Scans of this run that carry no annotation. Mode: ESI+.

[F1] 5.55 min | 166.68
152.71 999
134.74 818
119.85 440
148.80 405
120.72 393
104.78 306
166.74 265
96.86 210
60.87 184
124.87 141
110.77 140
122.93 55

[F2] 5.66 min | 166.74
152.59 999
134.75 773
104.77 499
123.46 394
106.89 324
148.82 272
74.70 233
151.76 220
137.76 160
119.88 109
150.24 46

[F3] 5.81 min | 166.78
152.46 999
120.12 400
138.69 324
121.15 266
133.66 240
148.84 225
149.52 221
140.56 181
151.61 175
104.79 164
134.68 160

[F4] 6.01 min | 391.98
149.00 999
278.73 715
166.72 504
279.77 155
149.97 107
260.05 74
260.80 69
112.58 50

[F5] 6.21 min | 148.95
116.69 999
134.67 568
129.92 214
120.90 92

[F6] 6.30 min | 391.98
148.97 999
278.73 555
166.74 484
260.34 178
150.00 87
279.79 57

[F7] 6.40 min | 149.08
116.68 999
134.32 524
84.88 236
120.94 213
102.50 155
119.77 145

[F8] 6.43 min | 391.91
148.96 999
278.69 598
166.78 494
260.40 134
149.98 78
279.64 77

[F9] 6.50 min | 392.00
149.00 999
278.77 613
166.73 577
260.43 112
150.04 83
279.76 80
259.07 52
261.54 39

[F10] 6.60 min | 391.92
148.98 999
166.75 618
278.75 584
260.54 126
279.78 61
149.97 61
259.63 60
167.85 53
112.54 31

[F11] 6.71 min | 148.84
116.69 999
134.62 355
92.82 150
129.82 148
120.60 83
72.66 73
131.25 49
89.90 44
115.88 42
132.91 41

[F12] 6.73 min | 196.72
163.67 999
181.44 504
164.75 205
182.65 184
177.90 106
178.84 54
151.54 46

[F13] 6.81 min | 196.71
163.63 999
181.49 323
178.47 142
134.94 94
164.79 70
182.20 64
160.71 54
174.28 46
120.97 40
180.60 36
179.09 34

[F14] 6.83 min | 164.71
149.47 999
133.03 613
131.67 582
150.64 548
133.71 319
159.64 290
146.16 211
105.87 171
117.36 156
136.84 139
119.57 75
120.25 72
130.70 68
80.78 59

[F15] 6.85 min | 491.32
479.97 999
364.90 719
266.27 620
395.64 597
456.34 434
445.73 297
403.91 230
434.15 185

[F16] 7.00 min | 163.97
133.71 999
149.72 929
131.73 774
104.81 693
106.64 686
134.49 304
119.74 287
88.74 252
144.92 224
163.64 169
117.74 107
116.97 95
130.98 94
148.61 61

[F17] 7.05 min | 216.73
198.70 999
112.59 356
110.77 242
170.60 191
214.55 185
142.85 59
157.12 37

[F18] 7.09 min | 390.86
148.97 999
278.72 605
166.74 506
260.40 198
362.39 37
277.96 30

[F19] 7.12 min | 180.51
162.70 999
165.67 338
149.22 293
151.02 210
164.78 190
134.80 145
180.59 136
120.97 111
152.02 97
96.77 79
138.64 69
122.77 60
117.46 44

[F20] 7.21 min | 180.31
162.76 999
149.06 411
152.64 149
147.94 53
165.71 38

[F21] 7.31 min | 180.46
162.87 999
104.88 461
148.89 351
152.93 193
163.72 192
161.71 163
117.88 152
180.44 141
166.63 133
133.32 121
138.01 118
151.80 104
150.81 97
149.64 71
147.91 62
132.39 49
134.44 48
160.75 39

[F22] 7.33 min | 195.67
163.70 999
181.43 284
162.60 129
149.07 72
180.03 49

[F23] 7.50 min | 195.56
163.71 999
162.93 660
181.33 381
180.18 197
195.63 140
88.80 139
176.94 125
164.36 114
193.44 97
158.77 75
132.66 73
192.54 64
107.02 59
121.20 53
130.70 39
185.43 35

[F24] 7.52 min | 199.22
166.64 999
181.00 287
163.14 178
184.29 149
165.25 123
137.09 107
120.81 105
83.09 83
96.95 72
152.76 53
198.83 51
157.00 49

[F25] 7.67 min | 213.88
157.71 999
140.97 612
198.57 352
194.20 157
162.53 146
181.78 145
136.72 131
194.80 111
120.77 106
168.95 86
112.67 79
210.59 52
204.26 35

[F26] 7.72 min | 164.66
149.50 999
133.67 732
132.76 470
131.72 373
134.86 256
150.66 248
104.66 202
117.66 130
136.88 111
148.67 101
119.90 93
106.39 87
146.66 55
164.73 53

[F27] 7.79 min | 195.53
162.92 999
180.38 407
150.88 324
181.51 299
136.66 251
163.71 215
137.86 154
178.96 125
122.78 70
83.85 44

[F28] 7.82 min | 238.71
162.76 999
196.81 434
220.86 409
192.95 249
195.04 201
187.47 176
161.24 151
222.08 71
206.75 47

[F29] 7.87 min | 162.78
106.55 999
129.87 800
105.29 797
100.67 365
148.35 271
88.70 263
117.43 234
150.54 204
116.62 143
126.76 117
72.84 115
130.59 64
147.58 53
118.69 52

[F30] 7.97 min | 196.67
163.70 999
181.44 284
178.66 202
196.73 99
132.69 89
163.06 87
164.56 69

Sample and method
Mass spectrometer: LCQ Advantage
Run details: treatment: taurolithocholic acid (TLCA); run type: medium control
Dataset: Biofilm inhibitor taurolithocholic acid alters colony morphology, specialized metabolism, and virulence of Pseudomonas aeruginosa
